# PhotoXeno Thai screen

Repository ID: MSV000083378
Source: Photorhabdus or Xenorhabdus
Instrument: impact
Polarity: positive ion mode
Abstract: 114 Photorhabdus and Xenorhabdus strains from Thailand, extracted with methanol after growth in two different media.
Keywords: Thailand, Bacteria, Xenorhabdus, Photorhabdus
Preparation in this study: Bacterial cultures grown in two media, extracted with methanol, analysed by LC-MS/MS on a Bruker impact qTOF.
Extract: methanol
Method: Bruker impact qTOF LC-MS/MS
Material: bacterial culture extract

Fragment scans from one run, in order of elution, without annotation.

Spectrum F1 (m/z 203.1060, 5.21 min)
strong (>30%): 118.0642 135.0911 106.0643
medium (5-30%): 119.0680 120.0790 136.0950 121.0756 115.0521 117.0552 117.0703 108.0784 141.0689
weak (<5%): 122.0839 105.0675 142.0583 124.9665 144.0801 159.0678 107.0680 128.0607 132.0814 201.1027 134.0814 158.0729 159.0921 139.0466 125.0080 200.0715

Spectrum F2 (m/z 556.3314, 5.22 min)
strong (>30%): 326.1711 213.0869 185.0919 439.2548
medium (5-30%): 201.1020 196.0600 556.3342 262.0778 231.1697 261.0697 327.1739 327.0286 173.0707 227.1750 214.0896 183.1489 174.0773 298.1759 171.0772 211.1444 308.1604 199.1812 186.0949 411.2595 440.2601
weak (<5%): 125.0694 173.0424 328.1763

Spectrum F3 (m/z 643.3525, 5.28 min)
strong (>30%): 634.8425 635.3444
medium (5-30%): 635.8453 643.3563 612.8475 298.1758 227.1395 613.3495 636.3458
weak (<5%): 626.3315 613.8521 133.0609 626.8372 228.1415 299.1804 411.2604 429.2180 636.8449 199.1451 521.7812

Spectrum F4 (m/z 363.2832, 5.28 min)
strong (>30%): 142.0857 326.2433 213.1595 114.0905 188.1756 185.1648 363.2858 133.0855
medium (5-30%): 166.0896 327.2460 134.0265 359.6865 144.0771 227.1749 111.0437 359.1804 122.0640 327.7673 177.1111 360.1826 287.2444 100.1109 115.0919 204.0704 143.0888 214.1630 188.1015 269.7015

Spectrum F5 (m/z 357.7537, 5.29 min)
strong (>30%): 118.0678 100.1109 114.0901 142.0857 343.2815
medium (5-30%): 133.0855 144.0760 357.7579 231.1527 166.0896 128.1062 213.1604 156.1010 340.2611 227.1778 185.1648 326.2472 188.1032 177.1131 199.1802 230.1992 217.1377 245.1315 344.2842 134.0267 143.0894 259.1483 101.1147

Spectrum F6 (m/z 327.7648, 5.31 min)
strong (>30%): 100.1109 142.0857 114.0905
medium (5-30%): 227.1748 128.1060 156.1014 327.7680 213.1593 185.1644 202.1910 199.1802 101.1147 188.1752 173.0423 326.2440 152.9464 210.1483
weak (<5%): 315.2746 228.1781 129.1087 143.0881 159.0918 188.0706 241.1932 215.1064 196.1337 132.0795 319.2562

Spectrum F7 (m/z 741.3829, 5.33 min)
strong (>30%): 741.3849
medium (5-30%): 136.0615 393.2602
weak (<5%): 227.1367 320.1592 245.1621 528.5435 497.2827 625.3198 251.0475 725.4395 165.0511 494.7256 157.1284 224.1648 250.0899 349.7254 362.1542 602.8320 625.8101 97.0329 237.1193 262.1565 412.7067 489.2718 374.1986 144.0626 155.0712

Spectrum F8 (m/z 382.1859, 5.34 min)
strong (>30%): 133.0853 122.0640 99.0427
medium (5-30%): 379.2450 144.0780 379.7462 111.0435 155.0695 177.1119 166.0907 100.0506 175.0966 286.2060 219.1226 173.0804 382.1886 129.0540 197.1096 131.0695 286.7071 241.1346 263.1481 102.0654 134.0262 341.7685 195.1221 113.0590 188.0694

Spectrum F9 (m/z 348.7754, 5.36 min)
strong (>30%): 100.1109 114.0905 142.0857 343.2815
medium (5-30%): 128.1063 199.1800 156.1015 348.7784 340.2606 227.1768 101.1142 230.1977 344.2841 213.1615 185.1650 244.2132
weak (<5%): 241.1907 213.1953 347.2077 131.1283 326.2478 341.2628 143.0890 115.0939

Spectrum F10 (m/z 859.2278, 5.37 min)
strong (>30%): 348.0702 136.0611
medium (5-30%): 349.0730 540.0349
weak (<5%): 859.2285 410.0258 137.0637 97.0274

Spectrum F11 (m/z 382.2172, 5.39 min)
strong (>30%): 326.2443 213.1611 185.1645 142.0860 114.0903 133.0851 379.2476 144.0770 166.0911
medium (5-30%): 379.7472 329.2658 188.1035 122.0644 177.1117 327.2462 278.2216 111.0425 100.0749 380.2470 99.0425 373.2133 186.1683 188.0675 286.2091 102.0671 210.1171 229.1477 155.0706

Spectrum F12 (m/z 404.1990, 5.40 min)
strong (>30%): 157.0644 385.2464 133.0856 404.2036 385.7477 292.2058
medium (5-30%): 111.0429 401.2171 99.0425 240.1365 122.0649 177.1114 102.0673 144.0770 100.0491 158.0682 314.2010 129.0539 166.0928 188.0698 285.1596 314.7009 155.0706 199.0947 134.0272 131.0477 245.1617 159.0924
